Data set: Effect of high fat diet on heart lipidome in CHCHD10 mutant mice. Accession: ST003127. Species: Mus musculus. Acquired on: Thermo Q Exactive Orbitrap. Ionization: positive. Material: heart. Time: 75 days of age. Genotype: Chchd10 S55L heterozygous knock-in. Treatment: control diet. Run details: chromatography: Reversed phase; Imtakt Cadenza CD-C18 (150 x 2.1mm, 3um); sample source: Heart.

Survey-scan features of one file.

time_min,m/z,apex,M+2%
17.35,778.5351,3.8e6,-
17.35,690.5417,2.6e6,-
17.35,809.6657,2.3e6,-
17.37,867.6556,1.5e6,-
17.37,804.4914,1.5e6,-
17.38,625.5186,6.3e6,-
17.38,913.5778,4.5e6,-
17.38,794.5594,2.8e6,-
17.38,789.6005,1.1e6,-
17.40,653.5498,7.1e6,14
17.40,850.5578,4.5e6,-
17.40,749.6159,1.8e6,-
17.40,745.5582,1.5e6,-
17.40,499.5206,1.2e6,-
17.42,776.5980,1.4e6,-
17.42,647.5590,1.1e6,-
17.42,492.4771,5.2e5,-
17.44,784.4657,1.6e6,-
17.44,933.6203,4.7e5,-
17.48,911.5602,7.1e6,-
17.48,775.5943,3.2e6,-
17.48,927.5322,1.3e6,-
17.48,990.6982,1.0e6,-
17.48,821.5851,9.8e5,-
17.48,591.5333,8.5e5,-
17.48,751.6024,7.5e5,-
17.48,806.6005,6.5e5,-
17.50,576.5706,1.4e6,-
17.50,918.6863,1.3e6,-
17.50,388.3417,9.4e5,-
17.52,833.5857,2.5e6,-
17.52,757.6381,1.5e6,-
17.52,810.5341,1.2e6,-
17.52,758.5126,1.1e6,-
17.52,594.5821,1.0e6,-
17.52,771.5727,6.3e5,-
17.54,1191.7718,1.3e6,-
17.54,742.5729,1.2e6,-
17.54,819.5700,8.0e5,-
17.54,554.4783,7.0e5,-
17.56,804.5885,4.9e6,-
17.56,738.6221,1.4e6,-
17.58,918.6064,4.0e6,-
17.58,641.5503,3.3e6,-
17.58,901.5798,1.8e6,-
17.58,856.5691,1.1e6,-
17.58,429.3729,7.7e5,-
17.58,577.5752,7.2e5,-
17.58,339.2892,3.5e5,-
17.59,864.5715,1.5e6,-
17.59,754.4775,1.5e6,-
17.59,1192.7728,1.1e6,-
17.59,818.6443,1.0e6,-
17.59,848.6132,9.3e5,-
17.61,372.3186,1.1e6,-
17.61,803.6243,6.7e5,-
17.61,888.6354,5.7e5,-
17.63,749.5860,1.4e6,-
17.63,882.5849,1.1e6,-
17.65,518.4928,5.9e6,6
17.65,804.5520,3.0e6,-
17.65,817.6428,1.6e6,-
17.65,780.5879,1.2e6,-
17.65,749.4400,1.1e6,-
17.65,756.5531,8.8e5,-
17.67,607.5079,6.5e6,13
17.67,536.5035,3.6e6,-
17.67,849.6476,3.1e6,-
17.67,786.4817,3.1e6,-
17.67,508.2814,2.6e6,-
17.67,385.2732,2.4e6,-
17.67,886.6295,2.2e6,-
17.67,526.2928,2.1e6,-
17.67,364.2607,1.4e6,-
17.69,730.5154,1.2e6,-
17.69,829.6406,8.6e5,-
17.69,637.5185,3.4e5,-
17.69,429.3722,3.2e5,-
17.71,747.6005,2.3e6,-
17.71,805.5568,1.8e6,-
17.71,720.5808,1.6e6,-
17.71,842.5685,1.1e6,-
17.71,807.6366,9.9e5,-
17.71,805.6429,7.0e5,-
17.73,774.6169,1.6e6,-
17.73,843.6569,1.4e6,-
17.75,875.6602,1.5e6,-
17.75,861.5440,6.7e5,-
17.75,800.5178,6.5e5,-
17.77,633.5227,2.0e6,-
17.77,531.4070,2.0e6,-
17.77,876.6647,1.3e6,-
17.77,780.4914,1.0e6,-
17.77,852.5727,7.3e5,-
17.77,390.2762,5.5e5,-
17.79,812.4999,1.7e6,-
17.79,780.6329,1.2e6,-
17.79,954.6071,7.2e5,-
17.81,745.5842,4.5e6,-
17.81,860.5408,1.4e6,-
